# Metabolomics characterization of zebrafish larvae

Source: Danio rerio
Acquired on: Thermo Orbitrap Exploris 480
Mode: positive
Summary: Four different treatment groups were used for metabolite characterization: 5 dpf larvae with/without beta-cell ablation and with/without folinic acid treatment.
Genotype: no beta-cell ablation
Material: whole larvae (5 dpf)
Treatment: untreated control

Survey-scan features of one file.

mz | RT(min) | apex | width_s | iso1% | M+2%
449.802 | 3.59 | 2.3e5 | 9 | 61 | -
720.526 | 3.59 | 9.5e4 | 37 | 49 | -
548.371 | 3.60 | 7.1e5 | 11 | - | -
544.339 | 3.60 | 6.7e5 | 18 | 29 | -
79.021 | 3.60 | 5.5e5 | 17 | - | -
546.356 | 3.60 | 4.0e5 | 14 | 30 | -
496.358 | 3.60 | 2.0e5 | 7 | - | -
224.103 | 3.60 | 1.8e5 | 27 | - | -
267.157 | 3.60 | 1.6e5 | 10 | - | -
590.382 | 3.60 | 1.5e5 | 10 | 41 | -
675.676 | 3.60 | 1.3e5 | 7 | 44 | -
178.086 | 3.60 | 1.3e5 | 7 | - | -
236.091 | 3.60 | 1.3e5 | 30 | - | -
817.651 | 3.60 | 1.2e5 | 54 | - | -
364.100 | 3.60 | 1.1e5 | 11 | - | -
162.055 | 3.60 | 9.0e4 | 12 | - | -
91.838 | 3.60 | 8.9e4 | 8 | - | -
285.098 | 3.60 | 8.7e4 | 26 | - | -
186.058 | 3.60 | 8.7e4 | 82 | - | -
85.076 | 3.62 | 8.3e5 | 4 | - | -
434.807 | 3.62 | 1.3e5 | 9 | - | -
464.314 | 3.62 | 1.2e5 | 8 | - | -
556.340 | 3.62 | 8.8e4 | 12 | 48 | -
371.208 | 3.63 | 1.1e5 | 5 | - | -
850.596 | 3.64 | 9.2e4 | 12 | 57 | -
188.103 | 3.67 | 3.0e5 | 23 | 11 | -
421.799 | 3.67 | 1.4e5 | 10 | - | -
536.371 | 3.68 | 4.0e5 | 11 | 32 | -
466.330 | 3.68 | 3.1e5 | 9 | 23 | -
549.375 | 3.68 | 2.2e5 | 9 | - | -
408.791 | 3.68 | 1.9e5 | 3 | 47 | -
222.113 | 3.68 | 1.7e5 | 15 | - | -
222.110 | 3.68 | 1.6e5 | 7 | - | -
528.308 | 3.68 | 1.6e5 | 18 | - | -
452.314 | 3.68 | 1.5e5 | 10 | - | -
798.565 | 3.68 | 1.4e5 | 14 | 41 | -
824.578 | 3.68 | 1.4e5 | 18 | - | -
785.495 | 3.68 | 1.3e5 | 15 | - | -
534.355 | 3.68 | 1.2e5 | 7 | - | -
399.786 | 3.68 | 1.1e5 | 9 | - | -
776.522 | 3.68 | 9.4e4 | 21 | - | -
519.326 | 3.74 | 2.2e5 | 14 | - | -
94.729 | 3.75 | 2.1e5 | 7 | - | -
508.457 | 3.75 | 1.5e5 | 27 | - | -
756.518 | 3.75 | 1.2e5 | 9 | 40 | -
504.341 | 3.75 | 8.7e4 | 8 | - | -
518.323 | 3.80 | 7.6e5 | 14 | - | -
538.387 | 3.80 | 7.5e5 | 10 | 30 | -
802.538 | 3.80 | 6.2e5 | 30 | - | -
508.376 | 3.80 | 2.3e5 | 10 | - | -
574.317 | 3.80 | 2.0e5 | 11 | 24 | -
512.361 | 3.80 | 1.8e5 | 10 | - | -
221.086 | 3.80 | 1.6e5 | 30 | - | -
740.523 | 3.80 | 1.3e5 | 9 | - | -
94.841 | 3.83 | 1.6e5 | 7 | - | -
496.264 | 3.83 | 8.7e4 | 8 | - | -
494.359 | 3.84 | 1.5e5 | 12 | 37 | -
721.056 | 3.84 | 1.4e5 | 17 | - | -
478.330 | 3.85 | 1.4e5 | 5 | - | -
548.335 | 3.85 | 1.2e5 | 10 | - | -
497.296 | 3.85 | 9.6e4 | 11 | - | -
388.227 | 3.85 | 9.4e4 | 5 | - | -
803.542 | 3.86 | 3.4e5 | 27 | - | -
179.040 | 3.86 | 2.1e5 | 10 | - | -
484.436 | 3.86 | 1.7e5 | 10 | 39 | -
336.053 | 3.86 | 1.4e5 | 9 | - | -
873.075 | 3.86 | 1.2e5 | 9 | - | -
875.073 | 3.86 | 1.1e5 | 8 | 65 | -
181.038 | 3.86 | 8.7e4 | 13 | - | -
707.076 | 3.88 | 2.7e5 | 13 | - | -
338.050 | 3.88 | 2.3e5 | 12 | - | -
177.043 | 3.88 | 2.1e5 | 13 | - | -
340.047 | 3.88 | 1.7e5 | 11 | - | -
506.324 | 3.88 | 1.6e5 | 13 | 29 | -
285.047 | 3.88 | 1.3e5 | 10 | - | -
874.073 | 3.88 | 1.2e5 | 13 | - | -
492.308 | 3.88 | 8.9e4 | 12 | - | -
496.358 | 3.91 | 4.6e5 | 3 | - | -
504.306 | 3.92 | 3.3e5 | 7 | 26 | -
500.277 | 3.92 | 2.2e5 | 20 | - | -
341.305 | 3.92 | 1.8e5 | 8 | 22 | -
510.391 | 3.92 | 1.7e5 | 9 | - | -
464.313 | 3.92 | 1.5e5 | 8 | - | -
334.059 | 3.92 | 1.4e5 | 11 | - | -
222.087 | 3.92 | 1.4e5 | 7 | - | -
424.145 | 3.95 | 1.1e5 | 7 | - | -
345.087 | 3.97 | 7.7e5 | 7 | 18 | -
606.450 | 3.97 | 6.5e5 | 9 | 37 | 10
478.293 | 3.97 | 2.7e5 | 12 | - | -
580.434 | 3.97 | 2.5e5 | 7 | 29 | -
194.057 | 3.97 | 2.3e5 | 7 | - | -
212.092 | 3.97 | 2.2e5 | 7 | - | -
182.081 | 3.97 | 2.1e5 | 16 | - | -
208.097 | 3.97 | 1.8e5 | 9 | - | -
236.091 | 3.97 | 1.4e5 | 8 | - | -
435.814 | 3.97 | 1.2e5 | 3 | - | -
422.807 | 3.97 | 1.2e5 | 7 | - | -
340.259 | 3.97 | 1.0e5 | 16 | - | -
476.275 | 3.97 | 9.9e4 | 10 | - | -
313.274 | 3.97 | 8.8e4 | 10 | - | -
170.118 | 3.98 | 8.0e5 | 16 | 10 | -
139.050 | 3.98 | 7.3e5 | 8 | - | -
124.087 | 3.98 | 6.4e5 | 3 | - | -
188.128 | 3.98 | 5.8e5 | 18 | 11 | -
463.128 | 3.98 | 3.3e5 | 10 | 27 | -
216.123 | 3.98 | 2.6e5 | 18 | - | -
221.092 | 3.98 | 2.2e5 | 8 | - | -
101.071 | 3.98 | 2.0e5 | 3 | - | -
151.061 | 3.98 | 1.4e5 | 14 | - | -
608.392 | 3.98 | 1.0e5 | 6 | - | -
145.097 | 3.98 | 1.0e5 | 4 | - | -
538.423 | 3.98 | 9.7e4 | 6 | 37 | -
121.040 | 3.99 | 1.3e5 | 10 | - | -
112.050 | 3.99 | 1.3e5 | 24 | - | -
97.620 | 3.99 | 1.0e5 | 8 | - | -
150.055 | 4.00 | 4.2e5 | 15 | 9 | -
244.081 | 4.02 | 6.8e5 | 11 | 14 | -
94.729 | 4.02 | 5.9e5 | 20 | - | -
223.096 | 4.02 | 5.3e5 | 33 | - | -
165.064 | 4.02 | 4.9e5 | 33 | - | -
812.520 | 4.02 | 3.8e5 | 64 | - | -
580.361 | 4.02 | 3.5e5 | 8 | 28 | -
267.156 | 4.02 | 2.9e5 | 9 | 13 | -
94.841 | 4.02 | 2.9e5 | 18 | - | -
202.180 | 4.02 | 1.9e5 | 30 | - | -
826.595 | 4.02 | 1.9e5 | 20 | - | -
874.536 | 4.02 | 1.7e5 | 12 | 58 | -
206.067 | 4.02 | 1.5e5 | 17 | - | -
311.110 | 4.02 | 1.4e5 | 28 | - | -
736.527 | 4.02 | 1.3e5 | 17 | - | -
94.727 | 4.02 | 1.3e5 | 18 | - | -
468.343 | 4.02 | 9.2e4 | 7 | - | -
166.072 | 4.02 | 8.9e4 | 16 | - | -
785.553 | 4.02 | 8.9e4 | 27 | 33 | -
340.103 | 4.02 | 8.7e4 | 10 | - | -
252.073 | 4.03 | 6.4e5 | 34 | - | -
234.062 | 4.03 | 3.6e5 | 34 | - | -
358.113 | 4.03 | 3.0e5 | 31 | - | -
281.107 | 4.03 | 1.9e5 | 20 | - | -
233.149 | 4.03 | 1.5e5 | 12 | - | -
726.507 | 4.03 | 1.1e5 | 24 | 57 | -
364.100 | 4.03 | 9.5e4 | 24 | - | -
440.314 | 4.06 | 1.3e5 | 9 | - | -
97.731 | 4.07 | 1.1e5 | 7 | - | -
420.405 | 4.09 | 1.2e5 | 27 | 31 | -
302.086 | 4.09 | 1.2e5 | 16 | - | -
316.065 | 4.10 | 1.3e5 | 16 | - | -
784.549 | 4.14 | 1.6e5 | 22 | - | -
92.948 | 4.14 | 1.1e5 | 9 | - | -
512.372 | 4.15 | 4.1e5 | 9 | 31 | -
786.507 | 4.15 | 2.1e5 | 25 | 51 | -
196.064 | 4.15 | 1.7e5 | 11 | - | -
197.096 | 4.15 | 1.1e5 | 24 | - | -
387.112 | 4.15 | 8.7e4 | 24 | - | -
194.097 | 4.16 | 1.8e5 | 22 | - | -
403.378 | 4.16 | 1.1e5 | 26 | - | -
89.396 | 4.16 | 9.0e4 | 12 | - | -
196.103 | 4.20 | 1.0e5 | 22 | - | -
753.526 | 4.22 | 2.9e5 | 22 | - | -
243.134 | 4.22 | 2.4e5 | 18 | 13 | -
407.118 | 4.23 | 1.6e5 | 26 | 24 | -
858.504 | 4.23 | 9.3e4 | 20 | - | -
261.127 | 4.25 | 3.7e5 | 51 | - | -
752.522 | 4.26 | 6.0e5 | 27 | - | -
702.214 | 4.26 | 3.9e5 | 28 | - | -
866.569 | 4.26 | 3.4e5 | 25 | - | -
704.212 | 4.26 | 2.0e5 | 23 | - | -
690.514 | 4.27 | 9.0e4 | 30 | 42 | -
703.215 | 4.29 | 2.6e5 | 28 | - | -
867.573 | 4.29 | 2.3e5 | 25 | - | -
93.059 | 4.31 | 1.1e5 | 7 | - | -
89.507 | 4.31 | 1.1e5 | 7 | - | -
97.620 | 4.32 | 6.7e5 | 24 | - | -
705.213 | 4.32 | 9.9e4 | 26 | 44 | -
94.953 | 4.32 | 8.8e4 | 20 | - | -
762.544 | 4.33 | 5.5e5 | 27 | - | -
97.731 | 4.33 | 3.6e5 | 24 | - | -
92.948 | 4.33 | 2.1e5 | 23 | - | -
97.618 | 4.33 | 1.5e5 | 20 | - | -
86.505 | 4.33 | 8.9e4 | 18 | - | -
85.076 | 4.34 | 1.6e5 | 3 | - | -
868.579 | 4.35 | 9.1e4 | 19 | - | -
258.060 | 4.37 | 4.6e5 | 25 | - | -
89.507 | 4.37 | 1.2e5 | 5 | - | -
453.344 | 4.37 | 1.2e5 | 27 | - | -
180.088 | 4.39 | 5.4e5 | 20 | - | -
675.543 | 4.39 | 4.9e5 | 28 | - | -
763.547 | 4.39 | 3.1e5 | 27 | - | -
224.057 | 4.39 | 2.0e5 | 52 | - | -
101.071 | 4.40 | 3.7e5 | 4 | - | -
83.060 | 4.40 | 1.8e5 | 3 | - | -
99.055 | 4.40 | 1.3e5 | 3 | - | -
74.060 | 4.40 | 1.0e5 | 30 | - | -
456.135 | 4.40 | 9.3e4 | 28 | - | -
296.081 | 4.41 | 1.9e5 | 9 | - | -
531.170 | 4.43 | 6.1e5 | 19 | - | -
277.104 | 4.43 | 1.5e5 | 19 | - | -
592.194 | 4.44 | 6.2e5 | 18 | 21 | -
676.547 | 4.44 | 2.2e5 | 21 | 27 | -
278.068 | 4.44 | 1.8e5 | 24 | - | -
